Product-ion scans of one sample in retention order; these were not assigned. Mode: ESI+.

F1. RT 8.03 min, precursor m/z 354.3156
169.0166,"1312"
328.9492,"1852"
331.2989,"6639"
332.3008,"4402"
332.8428,"2317"
338.1752,"2471"
338.8678,"1968"
349.2984,"2277"
354.3182,"10000"

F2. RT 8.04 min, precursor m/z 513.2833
111.1179,"369"
142.9400,"611"
149.0289,"321"
175.0770,"238"
270.1490,"218"
283.2377,"234"
355.2671,"238"
382.1985,"266"
393.3317,"1959"
393.4200,"214"
394.3853,"289"
402.0848,"202"
423.3462,"226"
455.2567,"293"
470.2342,"476"
481.7462,"599"
492.7873,"420"
493.0057,"246"
507.5074,"226"
511.3672,"444"
511.3931,"515"
513.2829,"10000"

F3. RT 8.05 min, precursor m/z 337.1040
145.0676,"1393"
234.8275,"684"
331.9035,"908"
335.2728,"1443"
337.1031,"10000"

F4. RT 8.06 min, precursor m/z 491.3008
109.0667,"345"
154.0837,"530"
171.1333,"422"
227.2364,"422"
237.1044,"289"
251.0484,"332"
256.2706,"422"
293.8862,"237"
314.2718,"401"
393.3261,"927"
411.3440,"10000"
411.4154,"254"
412.3486,"4438"
413.3544,"461"
414.3249,"319"
416.2755,"302"
453.3565,"530"
456.8364,"241"
475.3590,"220"
488.4108,"388"
488.4713,"517"
491.3026,"1698"

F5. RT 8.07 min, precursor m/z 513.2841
142.9381,"371"
178.8247,"93"
226.9474,"477"
235.1230,"296"
263.0250,"495"
329.1105,"455"
335.2874,"221"
390.8192,"203"
393.3385,"1825"
394.3326,"340"
413.2744,"230"
442.3023,"252"
454.7542,"168"
472.4725,"150"
497.3765,"367"
507.7460,"181"
510.7044,"460"
511.3982,"1312"
513.2856,"10000"

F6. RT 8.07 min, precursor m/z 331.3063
95.0165,"6667"
99.1250,"6111"
113.1299,"4815"
127.0928,"10000"
149.0596,"3272"
225.2172,"5926"
239.2338,"5247"
271.2026,"4259"

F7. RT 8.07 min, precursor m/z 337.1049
200.8589,"1437"
319.8331,"1232"
335.1175,"997"
337.1067,"10000"

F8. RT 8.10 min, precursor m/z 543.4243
82.9479,"875"
97.1022,"732"
151.0968,"777"
209.1384,"741"
213.0746,"822"
249.0466,"446"
269.2503,"911"
340.7735,"438"
374.0942,"482"
446.7174,"393"
463.3973,"1571"
464.3954,"679"
469.3805,"393"
496.3286,"1107"
523.3146,"562"
524.9509,"643"
526.3881,"509"
538.7874,"750"
540.3521,"750"
541.1561,"473"
541.3138,"491"
543.4263,"10000"

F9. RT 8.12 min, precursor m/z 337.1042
308.8661,"733"
319.0234,"1863"
319.2798,"886"
334.9659,"931"
335.2180,"703"
337.1028,"10000"

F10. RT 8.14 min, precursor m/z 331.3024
111.0442,"2057"
117.0732,"2363"
131.0874,"481"
147.0918,"1816"
149.0616,"1772"
277.8801,"1072"
291.0696,"941"
308.7900,"1969"
314.8672,"1356"
331.3016,"10000"

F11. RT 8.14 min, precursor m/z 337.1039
125.0174,"1400"
308.1548,"1171"
316.1910,"2629"
335.2566,"1886"
337.1041,"10000"

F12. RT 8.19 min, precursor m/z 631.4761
133.0822,"584"
210.1114,"747"
223.0764,"426"
284.8215,"473"
286.0226,"689"
301.0789,"467"
356.0731,"759"
369.2571,"449"
371.1244,"1103"
372.0999,"1103"
373.0947,"496"
419.2482,"677"
419.3012,"508"
511.3878,"1115"
512.3944,"443"
514.4029,"554"
552.4789,"467"
583.3278,"537"
612.4521,"625"
627.7251,"502"
628.7408,"636"
631.4775,"10000"

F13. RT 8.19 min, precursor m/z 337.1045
209.0303,"864"
227.9189,"1110"
237.8728,"771"
262.0520,"900"
306.8756,"689"
335.1855,"1262"
335.2982,"1063"
337.1052,"10000"

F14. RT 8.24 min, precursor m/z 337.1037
97.0989,"388"
127.0765,"694"
205.1938,"612"
256.1859,"714"
301.0302,"214"
319.1841,"531"
319.2837,"653"
321.0580,"439"
337.1062,"10000"

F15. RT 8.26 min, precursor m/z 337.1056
137.1342,"1241"
242.8590,"845"
292.1349,"1506"
300.8606,"1136"
312.8810,"687"
335.1617,"753"
335.2311,"938"
335.2780,"726"
337.1076,"10000"

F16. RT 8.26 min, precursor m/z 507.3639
150.0576,"1277"
175.0405,"1637"
179.1067,"1080"
188.1505,"1326"
197.1189,"1293"
205.1570,"508"
235.9147,"1113"
251.1287,"1505"
504.3665,"982"
505.3587,"818"
507.3657,"10000"

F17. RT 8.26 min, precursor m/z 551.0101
115.9660,"10000"
167.1795,"3132"
168.9397,"3535"
197.1312,"3164"
261.8669,"3232"
321.9293,"2424"
329.2054,"2390"
382.7519,"2290"
400.7410,"3098"
437.2371,"2524"
453.9545,"2827"
461.0960,"2290"
481.1798,"2458"
526.9539,"2357"
529.0944,"2930"
530.5042,"2458"
537.0059,"2930"
538.0424,"3333"
543.8872,"2627"
549.3537,"3301"
549.4019,"3064"
549.4476,"3501"

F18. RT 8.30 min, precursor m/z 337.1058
132.9847,"948"
162.9090,"819"
198.8577,"977"
214.0949,"918"
335.2098,"504"
337.1029,"10000"

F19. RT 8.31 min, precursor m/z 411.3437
192.0019,"473"
237.9789,"640"
301.1539,"753"
392.8885,"120"
394.4143,"793"
409.0979,"286"
411.3455,"10000"

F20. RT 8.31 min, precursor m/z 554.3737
127.1455,"1388"
133.0840,"1788"
145.0851,"3201"
211.2068,"1365"
256.9703,"2683"
284.8268,"1106"
402.7514,"1530"
412.9138,"1624"
416.2703,"1553"
437.3595,"1317"
453.3582,"1459"
453.9527,"2047"
455.3282,"1671"
464.7353,"1153"
479.3600,"1930"
537.9902,"3481"
544.3868,"2423"
551.4194,"2377"
552.3967,"1247"
552.4810,"3130"
552.6480,"1200"
554.3811,"10000"

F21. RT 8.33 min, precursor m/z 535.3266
172.0316,"740"
195.1005,"644"
208.0987,"748"
282.2795,"574"
315.1883,"783"
340.8764,"601"
342.7722,"592"
430.3055,"879"
455.3703,"10000"
456.3744,"3159"
456.4081,"1210"
457.3661,"687"
457.4275,"592"
472.6660,"479"
486.6854,"766"
503.2695,"1183"
514.6873,"453"
519.3019,"514"
522.0164,"652"
532.3687,"940"
532.8491,"644"
533.3728,"2211"

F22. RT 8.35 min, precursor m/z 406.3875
90.9764,"2053"
99.1187,"2739"
117.0911,"2078"
255.2676,"6211"
256.2745,"1272"
277.0961,"1345"
283.1734,"1321"
313.3062,"1321"
333.6545,"953"
356.9103,"1492"
389.3573,"10000"
390.3630,"2642"
391.2867,"2004"
391.3877,"636"

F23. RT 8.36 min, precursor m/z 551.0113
158.1498,"1442"
166.0442,"1378"
171.0118,"1521"
194.1692,"1078"
252.8780,"1078"
258.9822,"824"
279.1981,"792"
302.1354,"1252"
326.9452,"1062"
371.1438,"856"
376.4603,"1268"
377.3238,"1125"
383.3034,"1632"
389.2457,"1600"
411.3423,"1014"
411.9437,"951"
413.2648,"10000"
414.2723,"2695"
419.1750,"776"
431.2856,"1188"
529.0187,"1648"
548.4683,"808"

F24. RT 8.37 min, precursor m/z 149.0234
121.0242,"1465"
149.0222,"10000"

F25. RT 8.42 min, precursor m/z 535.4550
101.0999,"1005"
113.1310,"1201"
117.0912,"2871"
170.0308,"953"
175.1315,"1162"
180.0596,"966"
193.1422,"1632"
228.2415,"979"
258.1994,"1058"
278.0615,"1449"
282.2809,"1136"
283.2871,"1044"
285.2819,"4216"
287.1626,"1266"
305.2090,"992"
344.3199,"2428"
361.3296,"1058"
455.3702,"10000"
456.2026,"992"
456.3723,"2507"
456.4333,"1254"
535.4506,"1449"

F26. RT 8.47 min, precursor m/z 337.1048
109.1027,"2134"
156.1439,"1105"
191.1761,"800"
270.9742,"1619"
293.9144,"1333"
310.8586,"2019"
335.1808,"972"
337.1047,"10000"

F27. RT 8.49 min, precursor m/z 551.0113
115.9658,"952"
195.1004,"1404"
222.9059,"952"
223.0311,"839"
258.8931,"1032"
285.2779,"1113"
343.1353,"839"
420.7945,"1677"
423.3204,"855"
451.9543,"1016"
469.3833,"10000"
470.3936,"3547"
472.3973,"903"
480.2095,"968"
503.3369,"1322"
519.4581,"1194"
527.9984,"1903"
531.1052,"1516"
535.4540,"936"
536.9976,"2064"
537.4999,"1581"
544.9238,"919"

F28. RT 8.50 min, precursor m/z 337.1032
97.0646,"1865"
114.0959,"2015"
175.1305,"1624"
233.2238,"1680"
258.8539,"1008"
262.8549,"1698"
276.8729,"1157"
337.1057,"10000"

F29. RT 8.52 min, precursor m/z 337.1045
101.0575,"1168"
111.0775,"997"
132.9878,"1296"
212.1170,"1097"
223.1258,"313"
227.8853,"826"
237.2884,"826"
268.8543,"1538"
296.1493,"840"
321.3069,"854"
322.3112,"1068"
337.1019,"10000"

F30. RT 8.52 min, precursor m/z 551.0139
115.9648,"797"
133.9789,"888"
161.1315,"574"
172.1169,"858"
177.1130,"720"
206.1344,"682"
381.9554,"544"
384.7297,"797"
391.9558,"1171"
402.7027,"605"
453.9596,"605"
469.3857,"10000"
470.3925,"1371"
471.3899,"659"
511.3987,"666"
527.9751,"674"
528.9765,"659"
536.4978,"666"
537.0106,"789"
539.5014,"888"
545.7553,"620"
549.3484,"1256"

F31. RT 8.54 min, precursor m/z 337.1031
193.2332,"812"
277.8779,"1246"
294.1625,"546"
306.8354,"826"
322.3117,"938"
335.1880,"1050"
335.2155,"756"
337.1064,"10000"

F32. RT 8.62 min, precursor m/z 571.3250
188.9492,"367"
232.9125,"325"
299.8593,"387"
299.9165,"274"
301.1845,"372"
315.9590,"248"
371.2259,"341"
380.8721,"325"
393.2219,"465"
393.3376,"836"
407.3197,"356"
451.0318,"227"
451.3751,"3169"
452.3821,"981"
453.3849,"279"
477.4181,"299"
507.6917,"387"
537.0037,"645"
539.4907,"454"
566.9749,"268"
569.4324,"305"
571.3256,"10000"

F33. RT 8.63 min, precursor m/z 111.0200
108.5155,"10000"

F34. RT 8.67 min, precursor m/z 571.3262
125.0909,"334"
142.9488,"215"
173.1302,"323"
201.0893,"254"
255.2257,"342"
361.2032,"426"
391.2081,"246"
393.3343,"334"
410.3307,"307"
421.2328,"265"
436.9145,"238"
451.3735,"1840"
451.4868,"265"
452.3852,"538"
453.3891,"188"
538.7540,"181"
547.9873,"181"
565.9537,"227"
568.3762,"419"
569.2645,"161"
569.5080,"280"
571.3262,"10000"

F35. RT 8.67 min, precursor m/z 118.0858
117.0635,"2446"
118.0867,"10000"
118.1275,"1083"

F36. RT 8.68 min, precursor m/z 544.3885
172.9888,"2456"
175.1268,"1643"
256.2738,"1445"
273.1033,"1168"
314.3030,"1208"
369.8184,"1267"
371.3851,"1782"
389.2472,"1387"
407.3224,"277"
447.4080,"10000"
447.4575,"2158"
448.4192,"1149"
463.3525,"891"
464.4276,"970"
465.4211,"1030"
468.0928,"1544"
487.4067,"1486"
514.6774,"1149"
526.4871,"1030"
541.3868,"1030"
542.4040,"693"

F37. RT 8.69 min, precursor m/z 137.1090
135.9689,"3320"
136.0840,"2837"
137.0802,"3135"
137.1059,"10000"

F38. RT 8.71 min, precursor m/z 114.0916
113.0617,"2512"
113.9330,"1324"
114.0530,"2374"
114.0907,"10000"

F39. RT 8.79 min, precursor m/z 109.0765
83.0647,"4419"
109.0755,"10000"

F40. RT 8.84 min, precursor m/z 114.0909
97.0652,"1843"
114.0909,"10000"

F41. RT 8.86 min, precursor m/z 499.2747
94.0653,"3999"
117.9574,"1710"
162.9035,"2484"
163.9052,"2903"
202.1669,"1968"
284.8056,"2773"
301.2114,"1581"
331.1585,"1903"
353.2398,"1968"
419.3348,"1129"
478.8192,"1677"
497.3681,"1226"
499.2784,"10000"

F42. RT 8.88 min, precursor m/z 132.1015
86.1003,"7002"
87.1029,"2732"
114.9601,"2146"
117.9605,"2219"
132.1039,"10000"

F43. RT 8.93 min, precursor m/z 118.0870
117.9567,"1772"
118.0860,"10000"

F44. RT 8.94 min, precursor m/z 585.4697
80.9586,"175"
82.9450,"154"
95.1195,"106"
117.0923,"154"
181.9504,"182"
190.8985,"304"
200.1684,"182"
233.0855,"141"
238.1357,"168"
247.9432,"113"
250.1092,"200"
280.2592,"127"
297.2387,"115"
313.3312,"127"
375.9149,"150"
395.6775,"97"
491.4423,"111"
528.4103,"127"
583.4237,"111"
583.4561,"136"
583.5065,"164"
585.4688,"10000"

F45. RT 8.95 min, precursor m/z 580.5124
113.1314,"1771"
117.0917,"1743"
123.0947,"2515"
191.8984,"1229"
255.2636,"3201"
255.2993,"3342"
256.2717,"1658"
282.2587,"1628"
313.3053,"4800"
314.3141,"2571"
331.3290,"1914"
371.3627,"1428"
462.7355,"2229"
532.3503,"2314"
536.5161,"829"
536.6883,"2715"
563.4996,"10000"
564.4914,"3828"
565.4984,"1371"
566.9551,"1515"
578.4453,"1886"
580.5143,"8657"

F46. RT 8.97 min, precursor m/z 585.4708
80.9478,"208"
133.0843,"133"
222.0535,"179"
227.2002,"167"
232.0311,"136"
255.2737,"136"
284.8106,"169"
288.8292,"138"
299.3030,"187"
337.1109,"159"
376.9538,"272"
382.2925,"190"
499.7732,"197"
539.3716,"149"
541.1928,"169"
547.4809,"205"
561.2979,"215"
581.2748,"133"
583.3215,"218"
583.4443,"395"
583.4994,"251"
585.4667,"10000"

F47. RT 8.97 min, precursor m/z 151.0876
110.1080,"10000"
124.0850,"9669"
133.9744,"7559"
134.9436,"1334"

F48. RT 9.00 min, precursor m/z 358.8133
163.0749,"2910"
165.0658,"2881"
190.9014,"10000"
208.9132,"2075"
211.2490,"1470"
228.0867,"2854"
330.7172,"692"
357.1515,"2247"
357.2453,"951"

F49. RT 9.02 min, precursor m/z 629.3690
95.0850,"869"
115.0698,"758"
167.1158,"462"
175.1391,"772"
177.1108,"531"
180.0739,"503"
183.2105,"503"
227.2104,"475"
274.8751,"496"
290.8394,"469"
293.2427,"510"
295.1459,"544"
325.0973,"579"
411.3029,"909"
454.3267,"662"
467.3791,"662"
509.4325,"2930"
525.4108,"572"
546.4845,"469"
589.7623,"579"
627.4758,"600"
629.3624,"10000"

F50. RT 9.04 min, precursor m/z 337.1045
151.0937,"847"
156.1386,"734"
190.9027,"917"
254.2415,"1072"
300.8041,"973"
303.3041,"1326"
317.2179,"1270"
322.3166,"367"
335.2252,"635"
337.1036,"10000"

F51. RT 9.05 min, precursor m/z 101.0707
101.0716,"10000"
101.1184,"141"

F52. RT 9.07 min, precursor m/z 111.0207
110.0725,"10000"
111.0532,"7515"
111.0652,"5181"
111.1055,"2256"

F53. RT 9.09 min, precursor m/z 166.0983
84.0478,"7223"
98.0917,"10000"
107.0446,"7129"
124.0748,"8147"
125.1024,"8518"
149.0783,"7406"
149.1080,"2777"

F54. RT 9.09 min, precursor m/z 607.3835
117.0918,"299"
162.9064,"283"
273.0639,"331"
274.9789,"341"
282.3266,"363"
291.1655,"806"
299.1277,"518"
310.3053,"427"
313.3103,"443"
385.7348,"486"
506.3277,"528"
516.3486,"299"
527.4268,"10000"
528.4260,"2546"
529.4263,"811"
530.4402,"379"
549.8171,"267"
569.4650,"336"
588.3439,"512"
588.5781,"347"
604.5486,"1008"
605.8314,"432"

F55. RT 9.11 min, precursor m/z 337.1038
97.1050,"816"
167.0749,"1119"
218.9247,"560"
246.2797,"190"
296.1779,"531"
335.2249,"655"
337.1054,"10000"

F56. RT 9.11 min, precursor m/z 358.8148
163.0738,"10000"
175.1580,"4437"
184.8955,"6628"
190.9105,"5000"
341.2489,"4158"
342.0693,"3708"

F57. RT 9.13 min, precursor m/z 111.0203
93.9579,"10000"

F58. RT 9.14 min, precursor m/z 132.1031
86.0964,"3425"
92.9440,"2576"
132.0995,"10000"

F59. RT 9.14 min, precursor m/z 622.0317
89.0550,"1967"
117.0918,"3340"
118.0954,"1628"
170.1187,"1543"
175.1354,"1586"
176.1333,"1565"
181.0806,"2094"
203.1774,"1903"
233.1844,"1565"
329.9652,"2030"
339.0153,"1543"
354.3100,"2178"
361.1808,"1565"
375.9589,"1649"
393.9929,"1606"
397.2240,"1522"
411.2701,"1903"
412.0041,"1987"
424.3337,"2030"
452.7322,"1840"
493.9927,"1459"
622.0246,"10000"

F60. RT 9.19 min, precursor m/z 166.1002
124.0836,"2566"
124.1099,"1699"
125.0863,"2725"
126.0646,"1381"
138.1053,"1716"
148.0870,"1982"
149.0985,"1469"
166.0978,"10000"

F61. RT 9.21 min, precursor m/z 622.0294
99.0786,"2029"
115.0762,"1902"
115.1107,"1703"
117.0885,"1431"
155.1774,"1504"
164.9116,"1648"
206.9701,"1775"
217.1757,"1848"
234.1834,"1377"
244.0719,"2156"
269.2293,"1268"
284.8115,"1322"
288.1439,"1449"
302.8345,"1775"
325.1524,"1812"
415.9758,"1431"
539.9864,"1414"
587.4407,"1160"
604.4709,"1160"
619.9063,"1196"
620.4963,"1504"
622.0322,"10000"

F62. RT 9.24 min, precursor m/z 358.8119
99.0541,"3274"
109.0980,"1877"
122.9835,"3667"
163.0763,"3013"
190.9008,"10000"
205.9722,"2184"
208.9148,"5107"
315.1452,"3101"
315.2740,"829"
357.1861,"2052"
357.2111,"4497"

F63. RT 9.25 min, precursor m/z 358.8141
160.9728,"1843"
163.0777,"4890"
181.0518,"1647"
190.9019,"10000"
190.9700,"2285"
192.9037,"3464"
208.9296,"1917"
209.9121,"2014"
231.9252,"1327"
233.1039,"1278"
238.9833,"2040"
293.0243,"1892"
314.0632,"2408"
317.1806,"1868"
357.1878,"3464"

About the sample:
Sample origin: Homo sapiens
MS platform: maXis
Sample: material: facial skin swab; extract: ethanol-water 1:1; method: C18 reverse phase, ESI positive, maXis; clinical group: healthy
Data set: Shiseido skin samples
Tags: skin, beauty products
